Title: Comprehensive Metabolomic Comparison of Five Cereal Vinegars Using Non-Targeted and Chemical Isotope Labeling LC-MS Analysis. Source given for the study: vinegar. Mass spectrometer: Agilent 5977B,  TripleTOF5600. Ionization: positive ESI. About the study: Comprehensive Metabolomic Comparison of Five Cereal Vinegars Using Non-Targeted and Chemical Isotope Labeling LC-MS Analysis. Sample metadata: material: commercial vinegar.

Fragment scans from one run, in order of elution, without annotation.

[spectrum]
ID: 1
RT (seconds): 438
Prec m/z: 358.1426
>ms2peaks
"341.093","999"
"116.070","949"
"167.076","826"
"70.067","750"
"86.098","365"
"245.064","359"
"146.061","297"
"139.052","290"
"84.046","286"
"226.103","247"

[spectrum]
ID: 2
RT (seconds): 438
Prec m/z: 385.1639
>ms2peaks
"212.060","999"
"385.167","718"
"147.103","601"
"73.067","338"
"97.991","263"
"152.039","260"
"149.079","189"
"166.054","188"
"75.047","156"
"70.068","156"

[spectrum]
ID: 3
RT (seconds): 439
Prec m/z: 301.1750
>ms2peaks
"70.067","999"
"301.173","358"
"204.125","194"
"86.097","161"
"144.099","143"
"211.114","142"
"207.092","141"
"84.047","139"
"193.078","106"
"283.095","73"

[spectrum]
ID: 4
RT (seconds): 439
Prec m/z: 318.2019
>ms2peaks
"72.083","999"
"219.133","855"
"173.128","650"
"132.104","505"
"86.100","404"
"187.109","296"
"159.116","279"
"201.123","244"
"60.047","231"
"55.058","210"

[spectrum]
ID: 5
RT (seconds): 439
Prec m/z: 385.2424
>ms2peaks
"147.100","999"
"73.068","722"
"212.056","500"
"152.039","427"
"55.057","405"
"70.067","392"
"57.036","286"
"75.047","251"
"131.070","230"
"212.070","195"

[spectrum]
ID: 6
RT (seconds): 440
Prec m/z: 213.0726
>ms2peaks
"105.071","999"
"167.063","396"
"79.056","181"
"121.094","180"
"140.052","168"
"152.037","151"
"84.962","150"
"77.041","143"
"51.031","87"
"103.053","83"

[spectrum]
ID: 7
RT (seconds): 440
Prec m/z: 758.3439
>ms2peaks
"244.128","999"
"368.153","622"
"515.218","298"
"758.351","276"
"240.098","144"
"515.204","132"
"487.241","120"
"147.079","103"
"454.281","66"
"391.175","61"

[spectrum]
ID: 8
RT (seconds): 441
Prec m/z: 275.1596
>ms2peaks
"158.117","999"
"86.098","855"
"69.072","197"
"186.116","111"
"144.081","110"
"257.124","98"
"170.059","56"
"200.101","54"
"200.083","50"
"72.081","47"

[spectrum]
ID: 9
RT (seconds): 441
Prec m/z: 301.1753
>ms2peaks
"70.067","999"
"301.176","448"
"204.123","305"
"206.074","260"
"211.094","169"
"207.097","158"
"167.072","134"
"283.118","109"
"183.154","105"
"193.073","90"

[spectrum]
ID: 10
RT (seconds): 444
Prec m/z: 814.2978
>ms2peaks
"309.099","999"
"177.055","627"
"441.136","234"
"145.027","58"
"533.185","37"
"405.135","34"
"401.142","29"
"195.064","28"
"269.107","27"
"573.184","26"

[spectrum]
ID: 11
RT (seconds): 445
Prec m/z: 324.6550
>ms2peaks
"170.050","999"
"158.119","929"
"242.069","790"
"86.098","476"
"214.074","289"
"124.042","168"
"188.057","140"
"140.039","132"
"260.077","129"
"56.969","110"

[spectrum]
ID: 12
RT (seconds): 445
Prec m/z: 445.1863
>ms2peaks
"445.184","999"
"242.071","957"
"170.049","913"
"332.105","373"
"373.165","326"
"214.074","323"
"188.058","125"
"301.139","87"
"180.067","70"
"260.072","57"

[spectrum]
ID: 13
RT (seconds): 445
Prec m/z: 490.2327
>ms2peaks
"490.231","999"
"377.145","332"
"245.114","184"
"246.118","159"
"280.093","153"
"262.078","72"
"234.085","59"
"70.067","56"
"218.136","40"
"454.246","33"

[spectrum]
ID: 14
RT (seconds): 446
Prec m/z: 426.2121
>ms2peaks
"158.118","999"
"170.049","845"
"242.069","811"
"332.101","405"
"204.122","334"
"373.163","300"
"214.076","275"
"86.098","242"
"390.171","237"
"260.077","184"

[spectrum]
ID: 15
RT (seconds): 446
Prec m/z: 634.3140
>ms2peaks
"431.196","999"
"385.194","216"
"359.180","111"
"313.175","105"
"413.192","71"
"341.169","67"
"359.163","42"
"202.101","36"
"246.128","35"
"339.187","34"

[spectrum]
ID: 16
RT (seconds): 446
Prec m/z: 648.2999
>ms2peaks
"445.187","999"
"242.071","249"
"332.102","139"
"373.163","136"
"170.050","98"
"214.074","86"
"648.305","40"
"260.079","28"

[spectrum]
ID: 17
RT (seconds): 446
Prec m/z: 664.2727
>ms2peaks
"461.159","999"
"389.137","177"
"343.126","130"
"460.154","110"
"345.144","80"
"297.124","78"
"299.141","74"
"371.129","71"
"317.121","70"
"417.168","63"

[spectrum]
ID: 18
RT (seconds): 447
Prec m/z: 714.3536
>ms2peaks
"244.127","999"
"511.227","841"
"245.134","764"
"469.255","648"
"511.120","615"
"470.246","407"
"226.118","313"
"319.145","285"
"696.234","218"
"471.240","208"

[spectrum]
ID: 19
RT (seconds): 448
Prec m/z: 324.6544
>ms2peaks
"170.048","999"
"158.118","911"
"242.070","793"
"86.098","407"
"214.075","341"
"56.968","151"
"188.056","144"
"140.038","110"
"204.124","99"
"69.072","86"

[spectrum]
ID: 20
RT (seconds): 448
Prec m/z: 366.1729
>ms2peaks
"136.075","999"
"207.113","664"
"235.117","291"
"330.187","280"
"348.198","270"
"158.117","256"
"295.161","244"
"86.099","163"
"175.078","150"
"216.098","146"

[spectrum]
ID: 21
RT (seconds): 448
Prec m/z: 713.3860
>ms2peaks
"244.129","999"
"469.242","732"
"470.232","516"
"510.182","424"
"226.118","356"
"245.130","166"
"355.167","116"
"147.074","104"
"354.186","100"
"198.121","95"

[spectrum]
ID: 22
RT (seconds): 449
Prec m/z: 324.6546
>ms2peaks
"170.051","999"
"242.070","985"
"158.118","821"
"86.098","489"
"214.074","465"
"56.969","147"
"188.060","142"
"301.141","95"
"232.083","93"
"140.040","81"

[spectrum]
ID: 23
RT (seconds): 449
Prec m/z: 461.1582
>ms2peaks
"461.155","999"
"389.139","410"
"345.146","301"
"343.135","285"
"297.126","276"
"317.117","268"
"327.133","196"
"140.015","189"
"299.136","187"
"158.025","148"

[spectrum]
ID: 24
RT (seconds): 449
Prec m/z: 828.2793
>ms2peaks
"309.097","999"
"177.055","596"
"441.138","282"
"145.030","83"
"573.177","68"
"828.291","59"
"405.116","34"
"291.085","26"
"195.070","23"

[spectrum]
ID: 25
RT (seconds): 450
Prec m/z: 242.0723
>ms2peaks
"170.050","999"
"121.065","465"
"56.967","319"
"108.011","165"
"77.042","139"
"140.037","125"
"168.074","68"
"103.060","54"

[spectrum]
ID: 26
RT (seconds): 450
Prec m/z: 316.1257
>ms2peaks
"196.114","999"
"166.072","788"
"169.087","530"
"161.055","517"
"154.059","506"
"240.101","474"
"130.059","465"
"121.068","448"
"198.093","430"
"91.054","389"

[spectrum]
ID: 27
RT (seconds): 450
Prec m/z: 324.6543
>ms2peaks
"170.049","999"
"242.071","945"
"158.117","908"
"214.075","442"
"86.098","390"
"188.061","199"
"140.039","138"
"204.129","133"
"260.078","130"
"232.087","126"

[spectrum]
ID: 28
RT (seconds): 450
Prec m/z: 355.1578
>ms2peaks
"158.117","999"
"267.096","921"
"267.002","712"
"278.042","684"
"167.014","398"
"151.016","346"
"211.031","298"
"260.035","248"
"205.055","220"
"203.090","219"

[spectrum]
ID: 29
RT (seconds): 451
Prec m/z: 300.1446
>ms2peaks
"74.025","999"
"139.041","473"
"130.085","291"
"171.060","286"
"65.042","176"
"140.009","172"
"116.074","157"
"86.098","152"
"97.969","144"
"137.025","128"

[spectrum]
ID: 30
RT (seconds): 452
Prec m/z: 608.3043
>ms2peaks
"354.179","999"
"465.209","935"
"337.151","933"
"209.092","482"
"437.211","453"
"255.133","398"
"350.213","365"
"257.126","330"
"144.101","299"
"101.080","294"

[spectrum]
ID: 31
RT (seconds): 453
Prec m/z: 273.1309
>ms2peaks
"273.128","999"
"182.110","201"
"255.105","198"
"168.076","161"
"155.034","139"
"55.937","111"
"167.085","96"
"152.068","92"
"150.113","91"
"84.085","91"

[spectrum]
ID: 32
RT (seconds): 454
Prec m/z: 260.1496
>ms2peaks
"86.098","999"
"170.050","543"
"158.116","437"
"214.150","407"
"100.076","348"
"174.087","275"
"84.964","192"
"173.017","183"
"73.086","178"
"57.035","157"

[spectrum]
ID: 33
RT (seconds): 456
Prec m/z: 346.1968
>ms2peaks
"201.128","999"
"86.099","914"
"201.116","654"
"284.135","510"
"282.163","407"
"328.178","329"
"147.045","294"
"72.088","274"
"229.122","244"
"98.980","241"

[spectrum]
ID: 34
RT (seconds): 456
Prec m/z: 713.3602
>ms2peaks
"713.359","999"
"244.129","278"
"469.234","245"
"226.121","96"
"470.237","57"
"245.130","51"
"217.133","47"
"147.079","42"
"452.234","31"
"227.103","30"

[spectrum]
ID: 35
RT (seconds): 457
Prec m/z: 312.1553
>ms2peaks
"199.103","999"
"225.130","822"
"207.111","789"
"166.087","618"
"153.063","593"
"110.060","527"
"253.118","436"
"167.118","384"
"225.123","343"
"295.116","314"

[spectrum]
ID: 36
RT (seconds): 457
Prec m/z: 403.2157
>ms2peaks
"72.082","999"
"86.097","682"
"244.133","673"
"203.140","597"
"272.119","548"
"173.047","513"
"173.132","475"
"231.176","461"
"226.123","434"
"272.135","428"

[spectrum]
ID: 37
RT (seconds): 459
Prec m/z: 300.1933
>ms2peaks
"70.068","999"
"144.103","969"
"209.093","920"
"255.143","743"
"181.100","395"
"235.027","300"
"185.027","266"
"284.079","247"
"84.041","247"
"253.169","234"

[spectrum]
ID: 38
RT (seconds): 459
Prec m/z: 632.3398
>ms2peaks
"244.129","999"
"632.340","306"
"147.078","160"
"261.159","130"
"389.216","127"
"233.162","86"
"354.179","78"
"227.104","78"
"233.172","67"
"372.188","62"

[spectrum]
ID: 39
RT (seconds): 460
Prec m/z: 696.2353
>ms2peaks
"309.096","999"
"177.055","820"
"441.136","221"
"145.029","130"
"405.118","39"
"573.170","29"
"195.063","23"

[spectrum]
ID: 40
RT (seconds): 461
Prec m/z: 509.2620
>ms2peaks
"255.132","999"
"144.104","357"
"209.092","321"
"377.150","260"
"181.095","223"
"509.269","127"
"70.066","102"
"277.120","99"
"265.152","87"
"237.122","82"

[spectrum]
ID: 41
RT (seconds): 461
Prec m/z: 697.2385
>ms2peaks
"310.100","999"
"309.095","890"
"177.054","845"
"178.057","375"
"442.142","301"
"145.028","112"
"511.136","103"
"427.096","83"
"146.032","81"
"443.133","79"

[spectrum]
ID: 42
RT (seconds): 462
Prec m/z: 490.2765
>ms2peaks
"445.207","999"
"362.170","870"
"454.251","689"
"473.198","584"
"406.232","328"
"344.158","275"
"265.117","255"
"377.189","223"
"436.251","122"
"300.169","102"

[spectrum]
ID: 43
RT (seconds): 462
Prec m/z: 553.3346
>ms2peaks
"553.327","999"
"244.128","994"
"169.133","283"
"197.127","245"
"147.077","111"
"70.067","103"
"357.206","100"
"310.213","90"
"227.102","53"
"226.116","53"

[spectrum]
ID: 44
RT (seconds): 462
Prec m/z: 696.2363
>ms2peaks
"309.097","999"
"177.054","739"
"441.138","195"
"145.027","103"
"405.119","44"
"195.067","40"
"291.086","21"

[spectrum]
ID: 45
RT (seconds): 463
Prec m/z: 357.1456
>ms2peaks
"164.070","999"
"70.067","232"
"217.131","184"
"137.060","162"
"227.101","77"
"115.081","73"
"198.127","72"
"120.085","47"
"226.127","43"
"87.044","42"

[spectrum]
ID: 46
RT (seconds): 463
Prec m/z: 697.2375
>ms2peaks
"177.055","999"
"309.097","839"
"310.099","790"
"178.056","438"
"145.028","215"
"441.136","181"
"547.165","120"
"679.192","117"
"409.084","97"
"349.072","96"

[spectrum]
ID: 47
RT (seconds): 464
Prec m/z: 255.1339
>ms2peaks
"70.067","999"
"84.046","787"
"144.101","774"
"181.098","288"
"209.095","168"
"56.051","88"
"255.134","64"
"160.077","39"
"237.075","25"
"68.050","21"

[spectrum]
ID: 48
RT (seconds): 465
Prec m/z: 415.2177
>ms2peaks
"282.175","999"
"183.116","753"
"215.134","732"
"70.068","720"
"351.188","719"
"185.092","653"
"284.120","647"
"173.126","480"
"167.083","471"
"233.148","469"

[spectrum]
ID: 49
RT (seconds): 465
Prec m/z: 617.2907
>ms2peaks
"244.130","999"
"331.149","315"
"581.289","238"
"227.103","205"
"599.250","182"
"374.184","155"
"599.311","151"
"391.199","147"
"147.079","135"
"226.117","112"

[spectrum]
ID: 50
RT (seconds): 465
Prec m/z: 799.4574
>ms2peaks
"244.128","999"
"468.245","822"
"332.217","102"
"201.123","77"
"147.076","59"
"799.460","46"
"233.147","40"
"173.133","34"
"227.102","31"
"466.756","28"

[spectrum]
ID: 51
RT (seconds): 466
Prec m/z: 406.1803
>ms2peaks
"370.205","999"
"322.183","758"
"388.206","578"
"84.043","553"
"167.086","460"
"129.065","373"
"216.123","294"
"121.082","289"
"217.123","289"
"120.083","288"

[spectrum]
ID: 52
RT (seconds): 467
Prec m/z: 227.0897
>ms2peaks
"121.065","999"
"181.078","817"
"149.059","638"
"91.056","594"
"181.127","454"
"125.025","452"
"77.042","414"
"79.057","387"
"103.059","360"
"72.938","317"

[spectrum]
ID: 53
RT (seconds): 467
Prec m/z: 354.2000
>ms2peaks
"354.204","999"
"241.117","622"
"313.063","151"
"223.101","141"
"336.154","130"
"318.159","101"
"310.172","100"
"276.143","94"
"211.005","82"
"211.148","69"

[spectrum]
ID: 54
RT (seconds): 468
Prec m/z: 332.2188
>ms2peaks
"72.083","999"
"233.148","897"
"173.129","696"
"128.108","597"
"74.062","423"
"201.124","409"
"86.098","254"
"132.102","232"
"187.147","220"
"215.138","193"

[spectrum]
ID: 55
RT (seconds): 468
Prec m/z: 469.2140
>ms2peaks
"244.130","999"
"245.133","861"
"70.067","244"
"147.077","207"
"130.049","130"
"227.103","123"
"148.076","114"
"228.106","94"
"71.070","79"
"323.171","69"

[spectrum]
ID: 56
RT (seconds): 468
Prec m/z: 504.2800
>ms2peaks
"277.196","999"
"230.138","954"
"173.129","887"
"504.275","866"
"420.246","773"
"212.126","630"
"258.149","559"
"171.114","469"
"450.255","460"
"305.193","428"

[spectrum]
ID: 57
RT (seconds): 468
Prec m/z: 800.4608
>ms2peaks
"469.243","999"
"244.122","921"
"468.254","907"
"245.136","724"
"469.263","720"
"800.457","695"
"244.134","583"
"147.076","543"
"333.227","317"
"332.216","316"

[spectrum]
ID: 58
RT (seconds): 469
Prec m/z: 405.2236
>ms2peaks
"369.199","999"
"216.121","926"
"321.178","877"
"120.081","276"
"84.046","253"
"144.100","226"
"240.096","226"
"387.208","225"
"129.065","203"
"166.086","197"

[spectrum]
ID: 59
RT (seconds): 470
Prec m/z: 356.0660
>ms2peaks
"249.090","999"
"230.116","598"
"335.689","474"
"253.993","458"
"210.011","450"
"209.004","402"
"211.141","390"
"168.068","337"
"70.067","320"
"267.042","314"

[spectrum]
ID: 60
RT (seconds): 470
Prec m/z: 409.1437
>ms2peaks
"295.095","999"
"249.091","865"
"391.181","718"
"409.142","531"
"211.140","485"
"325.192","444"
"229.124","377"
"159.116","345"
"120.082","343"
"253.104","290"

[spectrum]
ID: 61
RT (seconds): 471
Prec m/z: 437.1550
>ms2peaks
"229.097","999"
"158.095","664"
"211.149","639"
"283.073","555"
"419.173","495"
"274.107","437"
"160.085","418"
"283.061","370"
"437.153","368"
"364.143","336"

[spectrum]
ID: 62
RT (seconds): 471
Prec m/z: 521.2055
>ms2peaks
"475.198","999"
"311.068","626"
"267.078","440"
"211.016","145"
"493.215","129"
"237.034","78"
"209.000","64"
"265.065","37"
"473.190","33"
"126.001","31"

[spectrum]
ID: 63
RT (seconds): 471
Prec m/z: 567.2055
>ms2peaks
"521.206","999"
"254.000","799"
"357.073","671"
"475.194","554"
"255.000","399"
"311.064","367"
"356.080","313"
"210.006","248"
"356.062","218"
"567.203","176"

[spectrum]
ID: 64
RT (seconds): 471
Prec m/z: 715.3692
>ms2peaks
"295.097","999"
"505.235","698"
"249.091","156"
"313.106","84"
"459.223","68"
"267.101","50"
"505.190","34"
"523.241","23"

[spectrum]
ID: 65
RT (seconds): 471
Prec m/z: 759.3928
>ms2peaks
"549.255","999"
"339.123","715"
"249.096","562"
"339.140","173"
"293.117","161"
"548.143","118"
"267.111","103"
"338.100","92"
"295.122","86"
"281.061","63"

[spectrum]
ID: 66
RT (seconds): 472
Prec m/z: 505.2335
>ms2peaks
"295.097","999"
"249.091","423"
"505.239","146"
"313.105","100"
"267.103","92"
"84.960","60"
"459.226","27"

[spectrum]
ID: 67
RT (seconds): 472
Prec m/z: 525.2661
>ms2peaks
"408.225","999"
"323.131","987"
"436.218","524"
"200.138","389"
"391.198","277"
"209.090","258"
"207.099","257"
"181.096","240"
"525.270","162"
"183.112","141"

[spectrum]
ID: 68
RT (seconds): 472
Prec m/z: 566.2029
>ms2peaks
"356.069","999"
"253.999","791"
"520.195","621"
"474.189","280"
"310.060","244"
"283.075","197"
"210.007","162"
"311.067","139"
"326.097","115"
"295.095","112"

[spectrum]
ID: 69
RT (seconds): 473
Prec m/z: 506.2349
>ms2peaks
"296.099","999"
"295.098","782"
"249.093","457"
"250.096","284"
"267.110","138"
"84.961","135"
"268.097","110"
"314.115","68"
"391.205","52"
"460.250","52"

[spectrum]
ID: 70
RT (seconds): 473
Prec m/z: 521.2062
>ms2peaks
"475.199","999"
"311.068","826"
"267.078","553"
"211.014","174"
"209.002","129"
"473.176","89"
"493.213","84"
"193.134","50"
"265.062","45"
"311.180","35"

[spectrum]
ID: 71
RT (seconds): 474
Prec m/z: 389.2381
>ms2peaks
"173.124","999"
"268.001","896"
"86.099","846"
"211.140","838"
"356.069","803"
"189.116","668"
"356.056","628"
"267.003","596"
"147.066","516"
"73.048","493"

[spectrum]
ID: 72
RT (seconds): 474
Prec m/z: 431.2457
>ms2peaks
"211.141","999"
"86.100","636"
"203.135","401"
"201.125","359"
"180.073","283"
"185.124","266"
"175.028","260"
"142.089","235"
"70.065","212"
"312.107","199"

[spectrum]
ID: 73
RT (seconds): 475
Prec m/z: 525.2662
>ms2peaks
"323.137","999"
"408.224","947"
"200.140","315"
"436.219","269"
"209.089","254"
"207.098","219"
"181.096","217"
"183.111","189"
"70.067","135"
"391.199","85"

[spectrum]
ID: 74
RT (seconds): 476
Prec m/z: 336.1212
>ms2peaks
"295.092","999"
"249.092","686"
"84.960","311"
"267.101","154"
"120.080","103"
"250.110","81"
"313.093","61"
"191.008","59"
"138.020","54"
"121.085","47"

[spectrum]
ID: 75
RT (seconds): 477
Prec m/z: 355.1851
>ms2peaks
"211.140","999"
"319.163","826"
"212.129","601"
"194.116","458"
"309.182","413"
"166.119","282"
"70.067","261"
"266.997","220"
"295.086","203"
"337.173","186"

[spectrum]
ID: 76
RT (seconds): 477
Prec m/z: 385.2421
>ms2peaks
"211.146","999"
"147.101","492"
"70.066","355"
"175.105","349"
"183.112","316"
"73.069","303"
"221.140","301"
"249.090","256"
"158.082","255"
"138.097","215"

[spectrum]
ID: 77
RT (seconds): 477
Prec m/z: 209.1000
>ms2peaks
"92.058","999"
"91.055","916"
"66.044","153"
"152.053","129"
"191.087","87"
"149.096","77"
"90.052","40"
"77.038","37"
"73.048","36"
"192.997","29"

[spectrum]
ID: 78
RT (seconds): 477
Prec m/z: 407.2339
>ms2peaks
"323.196","999"
"371.217","382"
"230.139","277"
"353.206","194"
"164.107","145"
"212.127","105"
"210.113","95"
"389.217","83"
"196.132","81"
"305.185","80"

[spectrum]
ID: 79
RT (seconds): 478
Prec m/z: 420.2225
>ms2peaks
"162.076","999"
"200.106","773"
"175.123","752"
"170.095","738"
"188.108","719"
"261.154","706"
"217.138","640"
"120.083","597"
"70.068","512"
"170.048","456"

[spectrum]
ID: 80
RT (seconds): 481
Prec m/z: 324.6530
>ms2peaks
"170.048","999"
"242.068","701"
"158.117","632"
"86.098","454"
"214.076","308"
"188.059","136"
"152.037","134"
"56.966","129"
"204.125","123"
"124.044","123"

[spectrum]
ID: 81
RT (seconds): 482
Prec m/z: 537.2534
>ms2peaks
"166.087","999"
"120.081","570"
"334.137","435"
"316.132","232"
"445.190","197"
"158.117","174"
"223.109","173"
"86.099","148"
"204.129","139"
"169.063","121"

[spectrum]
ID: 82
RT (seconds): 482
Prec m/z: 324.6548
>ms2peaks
"170.048","999"
"242.070","595"
"158.117","562"
"86.098","468"
"214.076","314"
"56.967","140"
"204.121","139"
"188.063","105"
"140.037","101"
"124.040","100"

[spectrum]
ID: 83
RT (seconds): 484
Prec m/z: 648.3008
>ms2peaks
"445.186","999"
"242.070","313"
"373.165","175"
"332.102","145"
"170.049","127"
"214.075","96"
"260.078","34"
"329.173","22"
"301.143","21"
"188.058","21"

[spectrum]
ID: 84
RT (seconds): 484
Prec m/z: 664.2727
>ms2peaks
"461.155","999"
"389.135","181"
"343.130","133"
"345.146","107"
"371.128","105"
"460.146","90"
"373.179","86"
"297.124","78"
"317.116","75"
"417.163","66"

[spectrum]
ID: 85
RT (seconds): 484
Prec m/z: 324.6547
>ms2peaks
"170.047","999"
"242.069","792"
"158.118","566"
"86.098","483"
"214.073","474"
"56.968","163"
"152.038","121"
"124.043","109"
"188.059","107"
"180.069","99"

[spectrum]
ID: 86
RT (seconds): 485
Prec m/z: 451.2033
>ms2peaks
"248.086","999"
"431.193","814"
"385.189","461"
"359.175","326"
"313.170","306"
"341.162","180"
"174.072","164"
"158.075","162"
"246.123","148"
"202.103","99"

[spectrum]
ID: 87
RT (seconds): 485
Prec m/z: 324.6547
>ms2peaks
"170.049","999"
"242.068","763"
"86.097","558"
"158.118","555"
"214.074","359"
"188.057","177"
"56.968","160"
"124.044","138"
"140.037","126"
"301.145","111"

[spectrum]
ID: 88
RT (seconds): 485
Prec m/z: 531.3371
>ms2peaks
"328.225","999"
"169.134","374"
"197.129","344"
"70.067","117"
"231.170","73"
"328.131","37"
"158.114","21"

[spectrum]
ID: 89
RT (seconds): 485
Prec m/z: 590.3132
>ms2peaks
"590.314","999"
"370.248","357"
"177.056","255"
"398.243","230"
"211.184","176"
"572.299","152"
"183.111","149"
"244.131","141"
"572.189","131"
"485.269","97"

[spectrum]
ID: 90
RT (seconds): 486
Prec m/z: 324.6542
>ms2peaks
"170.048","999"
"242.068","837"
"86.098","565"
"158.119","444"
"214.074","323"
"260.085","183"
"188.059","181"
"140.038","145"
"56.969","144"
"204.120","130"

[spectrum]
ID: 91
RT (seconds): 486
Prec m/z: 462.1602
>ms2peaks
"344.128","999"
"374.176","744"
"298.127","576"
"390.132","506"
"400.116","487"
"326.121","370"
"418.177","367"
"346.158","358"
"300.147","311"
"341.013","284"

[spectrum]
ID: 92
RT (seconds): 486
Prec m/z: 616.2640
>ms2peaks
"354.178","999"
"226.119","617"
"376.187","556"
"373.188","272"
"279.134","214"
"391.200","170"
"70.067","154"
"374.171","113"
"263.139","110"
"198.125","110"

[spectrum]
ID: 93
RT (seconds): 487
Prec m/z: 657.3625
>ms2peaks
"657.372","999"
"328.220","732"
"244.129","514"
"245.132","425"
"169.134","172"
"197.124","164"
"454.137","90"
"284.200","87"
"454.273","83"
"147.075","79"

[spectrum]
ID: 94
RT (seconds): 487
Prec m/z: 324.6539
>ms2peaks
"170.049","999"
"242.070","674"
"158.118","645"
"86.098","472"
"214.080","337"
"124.042","173"
"204.125","146"
"188.060","140"
"122.029","122"
"140.039","114"

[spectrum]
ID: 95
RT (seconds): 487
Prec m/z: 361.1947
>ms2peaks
"264.142","999"
"361.195","779"
"70.067","661"
"263.136","296"
"71.070","232"
"126.057","70"
"218.135","57"
"120.079","36"
"214.127","35"
"98.060","35"

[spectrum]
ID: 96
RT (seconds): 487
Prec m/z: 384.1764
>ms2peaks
"144.103","999"
"70.068","429"
"84.045","310"
"225.162","170"
"195.072","132"
"213.094","99"
"241.082","84"
"167.079","84"
"271.162","80"
"253.157","64"

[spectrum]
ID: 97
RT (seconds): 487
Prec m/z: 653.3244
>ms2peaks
"414.239","999"
"653.323","310"
"283.135","261"
"450.155","164"
"397.211","161"
"317.189","144"
"283.149","136"
"635.308","131"
"522.219","125"
"411.200","117"

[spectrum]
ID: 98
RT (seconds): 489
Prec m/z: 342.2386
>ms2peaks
"86.098","999"
"199.180","630"
"116.071","538"
"70.068","309"
"227.173","197"
"229.155","166"
"69.072","57"

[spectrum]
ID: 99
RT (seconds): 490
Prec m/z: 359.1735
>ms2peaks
"86.098","999"
"144.085","879"
"171.092","806"
"143.117","774"
"132.102","594"
"246.142","543"
"189.120","520"
"182.054","380"
"228.138","294"
"128.052","269"

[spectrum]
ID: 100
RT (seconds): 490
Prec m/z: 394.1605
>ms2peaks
"170.049","999"
"242.072","985"
"214.078","363"
"322.157","346"
"394.161","301"
"180.074","296"
"86.095","255"
"188.056","227"
"152.037","204"
"158.113","156"
